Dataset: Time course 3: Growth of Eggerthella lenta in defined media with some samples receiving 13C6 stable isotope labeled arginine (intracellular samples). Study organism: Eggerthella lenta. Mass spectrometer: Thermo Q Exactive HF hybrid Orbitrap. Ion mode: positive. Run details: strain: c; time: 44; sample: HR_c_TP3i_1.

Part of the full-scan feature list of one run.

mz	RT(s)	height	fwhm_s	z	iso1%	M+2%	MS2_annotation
175.1192	566	6.1e7	4	1	6	-
180.1362	566	4.8e7	4	-	-	-
361.2713	566	2.4e7	4	-	-	-
182.1362	566	1.4e7	4	-	-	-
183.1433	566	4.0e6	4	-	-	-
135.1144	566	3.0e6	4	-	-	-
355.2511	566	2.9e6	4	1	4	-
121.0875	566	2.9e6	4	-	-	-
164.1127	566	2.7e6	4	-	-	-
360.2678	566	2.6e6	4	-	-	-
179.1326	566	1.8e6	4	-	-	-
74.0788	566	1.5e6	3	-	-	-
541.4031	566	1.1e6	4	-	-	-
176.1167	566	8.1e5	4	-	-	-
214.1016	567	1.1e6	26	-	-	-
181.1816	568	9.6e5	4	-	-	-
181.0918	568	7.7e5	2	-	-	-
181.1242	568	1.1e6	3	-	-	-
100.0758	569	2.3e6	6	-	-	-
77.0390	569	7.8e5	11	-	-	-
132.1021	570	4.8e6	86	-	-	-	C6H14NO2+
72.0809	570	8.4e5	3	-	-	-
147.1130	572	1.1e7	3	1	6	-
130.0865	572	3.6e6	3	1	6	-	C6H12NO2+
84.0809	572	9.5e5	4	1	5	-	C5H10N+
138.1141	575	3.1e7	4	-	-	-
121.0875	575	2.1e7	4	-	-	-
120.1036	575	6.4e6	4	-	-	-
116.0708	575	2.5e6	5	-	-	-	C5H10NO2+
137.1109	575	1.2e6	4	-	-	-
74.0786	575	1.1e6	4	-	-	-
115.0867	575	9.2e5	23	-	-	-	C5H11N2O+
120.0842	575	8.2e5	4	-	-	-
116.0708	579	1.7e6	17	-	-	-	C5H9NO2 [M+H]+
184.9857	580	7.0e5	9	1	7	42
77.0389	582	8.0e5	4	-	-	-
214.0850	584	2.1e6	6	-	-	-
158.0272	590	7.6e6	30	-	-	-
141.0006	590	3.3e6	63	-	-	-
214.1011	590	1.0e6	15	-	-	-
144.9824	590	9.1e5	16	-	-	-
72.0809	590	8.1e5	20	-	-	-
77.0389	592	8.1e5	13	-	-	-
214.1007	592	1.1e6	22	-	-	-
181.1393	593	1.5e7	3	-	-	-
156.0770	593	1.2e6	3	1	7	-	histidine, C6H9N3O2 [M+H]+
175.1192	593	1.0e6	3	1	7	-	Arginine, C6H14N4O2 [M+H]+
180.1359	593	6.9e5	3	-	-	-
241.0314	594	1.1e7	3	1	6	8	Cystine, C6H12N2O4S2 [M+H]+
116.0710	594	1.1e6	5	-	-	-	C5H10NO2+
77.0389	611	7.7e5	4	1	6	-
158.0272	613	7.8e6	29	-	-	-
141.0006	613	3.3e6	26	-	-	-
116.0708	613	1.3e6	22	-	-	-	C5H9NO2 [M+H]+
214.0850	613	2.3e6	5	-	-	-
100.0759	614	1.9e6	3	-	-	-
214.1012	617	1.1e6	32	1	11	-
72.0809	623	8.5e5	38	-	-	-
77.0389	626	9.3e5	15	-	-	-
141.0006	628	3.3e6	28	-	-	-
115.0867	628	8.2e5	5	-	-	-	C5H11N2O+
158.0272	628	8.1e6	14	-	-	-
84.9598	630	1.0e6	9	-	-	-
115.0867	632	7.7e5	4	-	-	-	C5H11N2O+
214.0850	633	2.5e6	5	-	-	-
77.0389	633	8.5e5	3	1	9	-
116.0708	635	1.1e6	8	-	-	-	C5H9NO2 [M+H]+
77.0389	638	8.9e5	3	1	7	-
125.9864	639	1.4e6	36	-	-	-
116.0708	639	1.2e6	4	-	-	-	C5H9NO2 [M+H]+
84.9598	640	1.1e6	26	-	-	-
115.0868	641	8.6e5	11	-	-	-	C5H11N2O+
115.0868	646	9.6e5	5	-	-	-	C5H11N2O+
77.0389	646	9.1e5	5	-	-	-
100.0759	649	2.1e6	4	-	-	-
116.0708	652	1.4e6	25	-	-	-	C5H9NO2 [M+H]+
141.0006	653	3.4e6	19	-	-	-
115.0868	653	1.0e6	6	-	-	-	C5H11N2O+
77.0389	653	9.4e5	16	1	7	-
214.0850	655	2.7e6	18	-	-	-
72.0809	657	9.1e5	9	-	-	-
214.1017	660	1.2e6	47	1	10	-
72.0810	662	6.7e5	7	-	-	-
115.0868	663	1.1e6	11	-	-	-	C5H11N2O+
115.0869	667	9.7e5	2	-	-	-	C5H11N2O+
95.0493	669	7.1e5	10	-	-	-	C6H7O+
116.0708	672	1.3e6	11	-	-	-	C5H9NO2 [M+H]+
115.0868	672	1.1e6	15	-	-	-	C5H11N2O+
77.0389	672	9.2e5	8	1	7	-
72.0809	676	8.6e5	18	-	-	-
60.0447	676	6.7e5	13	-	-	-
116.0707	678	1.3e6	2	-	-	-	C5H9NO2 [M+H]+
116.0708	682	1.2e6	9	-	-	-	C5H9NO2 [M+H]+
77.0389	686	8.9e5	13	-	-	-
90.0551	686	6.9e5	5	-	-	-
116.0708	688	1.0e6	4	-	-	-	C5H9NO2 [M+H]+
95.0493	688	6.8e5	9	-	-	-	C6H7O+
115.0870	690	8.2e5	6	-	-	-	C5H11N2O+
158.0272	694	8.9e6	67	-	-	-
77.0389	694	9.1e5	5	-	-	-
95.0493	694	7.6e5	5	-	-	-	C6H7O+
72.0809	694	8.5e5	12	-	-	-
95.0493	700	6.8e5	7	-	-	-	C6H7O+
141.0007	701	3.5e6	51	-	-	-
77.0389	701	9.7e5	14	-	-	-
100.0759	702	2.8e6	3	-	-	-
72.0809	702	8.1e5	8	-	-	-
214.0851	703	2.9e6	35	-	-	-
115.0868	704	1.1e6	9	-	-	-	C5H11N2O+
100.0758	711	3.2e6	65	1	5	-
115.0868	711	9.1e5	10	-	-	-	C5H11N2O+
100.0759	714	2.8e6	3	-	-	-
158.0272	717	8.2e6	5	-	-	-
116.0708	717	1.1e6	5	-	-	-	C5H9NO2 [M+H]+
